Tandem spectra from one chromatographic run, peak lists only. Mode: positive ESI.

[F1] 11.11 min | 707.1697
156.137:100 157.138:31 335.271:28 341.174:29 342.188:29 347.200:30 355.875:25 382.205:27 383.219:25 383.249:38 383.315:25 384.251:28 385.265:33 403.055:37 403.784:30 405.150:26 412.242:27 413.058:27 449.242:25 524.067:28 525.070:25 528.116:26 542.209:27 563.538:35 564.542:45 565.540:25 704.544:30 705.553:27

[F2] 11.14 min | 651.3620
135.103:5 156.138:17 157.138:5 173.136:5 220.990:5 264.279:5 283.216:5 283.260:6 285.223:5 286.175:5 324.191:5 327.227:16 329.241:19 330.244:8 337.108:5 345.104:98 345.201:5 346.108:29 347.102:15 347.195:100 348.197:45 349.196:11 351.228:7 447.034:5 498.731:5 617.376:5 640.372:6 649.412:7

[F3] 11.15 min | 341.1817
97.967:6 123.011:6 133.105:6 137.028:8 153.023:7 166.936:6 177.059:6 181.059:7 184.122:6 196.048:8 205.053:9 215.122:6 223.025:6 235.167:7 241.079:7 244.081:7 267.141:7 268.068:7 269.220:6 285.213:10 286.161:7 288.114:7 295.214:6 303.234:10 305.231:6 327.223:6 339.237:8 341.179:100

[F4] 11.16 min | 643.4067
156.138:3 173.031:3 180.115:3 198.023:3 232.051:3 233.074:3 302.106:3 311.978:4 323.185:3 325.197:5 326.201:5 338.258:3 341.179:100 341.236:4 341.296:3 342.184:12 343.184:3 343.219:3 345.106:14 345.241:3 359.187:7 367.273:4 440.139:3 521.288:3 527.303:3 580.592:4 641.358:3 641.407:4

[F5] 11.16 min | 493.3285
159.083:29 170.098:30 173.075:68 182.982:46 184.117:33 189.133:33 193.120:36 212.143:35 213.031:40 261.887:30 273.126:32 294.155:46 335.189:40 348.711:44 357.258:41 403.004:31 411.147:42 417.255:30 429.268:42 447.287:36 460.297:38 471.349:33 479.315:33 479.821:30 491.249:32 491.311:52 491.403:34 493.326:100

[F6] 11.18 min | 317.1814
107.081:11 137.133:11 162.031:16 177.163:16 191.139:12 193.109:18 205.061:13 209.085:14 211.081:12 222.084:13 231.173:12 239.096:15 243.087:15 245.118:13 250.059:18 260.116:15 261.118:15 271.189:16 279.229:20 280.237:11 283.133:14 284.128:11 300.287:13 308.225:14 309.131:11 315.226:14 315.344:12 317.180:100

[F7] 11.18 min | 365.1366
109.103:16 110.975:12 125.001:15 148.002:12 157.016:13 158.990:12 184.075:11 257.098:12 261.118:17 265.111:14 304.230:15 305.189:11 315.145:12 317.179:100 318.180:18 319.188:11 322.195:13 322.272:11 323.195:18 324.203:22 325.213:37 327.230:56 333.677:14 335.186:81 336.190:20 341.208:14 363.271:14 365.139:52

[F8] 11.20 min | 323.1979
123.113:3 134.108:4 139.144:4 156.137:12 166.980:3 172.113:4 175.137:4 180.123:5 248.172:4 257.219:5 262.221:5 265.144:4 271.225:4 275.226:4 277.217:4 285.257:4 292.904:4 295.098:4 303.227:3 304.265:4 307.268:3 308.264:3 309.271:5 309.726:6 317.177:6 321.185:4 321.236:9 323.195:100

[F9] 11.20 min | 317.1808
93.072:12 96.996:13 97.965:14 105.036:17 109.103:13 121.100:14 122.103:14 123.120:17 127.079:14 147.079:13 163.152:21 168.046:13 185.046:14 187.154:17 209.157:13 217.079:15 221.079:20 223.108:13 223.174:14 224.066:13 227.091:23 257.197:14 258.104:15 262.177:15 269.227:21 308.211:14 309.106:14 317.177:100

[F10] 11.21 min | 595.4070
293.244:5 301.200:4 303.152:5 305.186:6 309.220:6 317.178:100 317.236:5 318.182:30 319.182:11 323.194:6 324.199:4 325.196:5 325.249:4 327.231:8 329.254:4 335.188:62 336.193:15 353.199:4 355.211:5 357.191:5 366.313:5 374.291:8 418.179:5 446.303:5 555.441:6 572.292:5 593.361:6 593.434:5

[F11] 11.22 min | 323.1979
136.935:15 156.138:25 157.143:8 169.002:7 189.108:11 192.092:9 233.071:9 241.161:11 245.227:10 267.160:10 277.117:9 279.092:10 280.217:11 284.138:9 285.170:8 289.243:9 291.733:10 292.172:9 295.707:9 300.693:11 303.189:15 303.221:12 303.263:11 303.304:8 317.144:10 321.135:11 321.238:12 323.196:100

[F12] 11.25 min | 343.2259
97.975:5 107.081:7 116.968:6 132.099:6 137.129:7 150.140:6 163.072:7 184.076:6 193.075:6 239.243:6 267.158:6 273.179:7 285.159:7 289.176:7 302.006:7 303.176:6 303.225:6 305.266:6 313.206:7 319.205:6 323.192:6 324.259:6 327.266:8 333.233:7 335.154:6 341.208:12 341.251:9 343.224:100

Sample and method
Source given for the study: mixed oral bacterial isolates
MS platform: maXis
Sample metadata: material: biofilm extract
Title: LCMS data from oral isolates during in vitro metabolism of sugar and lactate
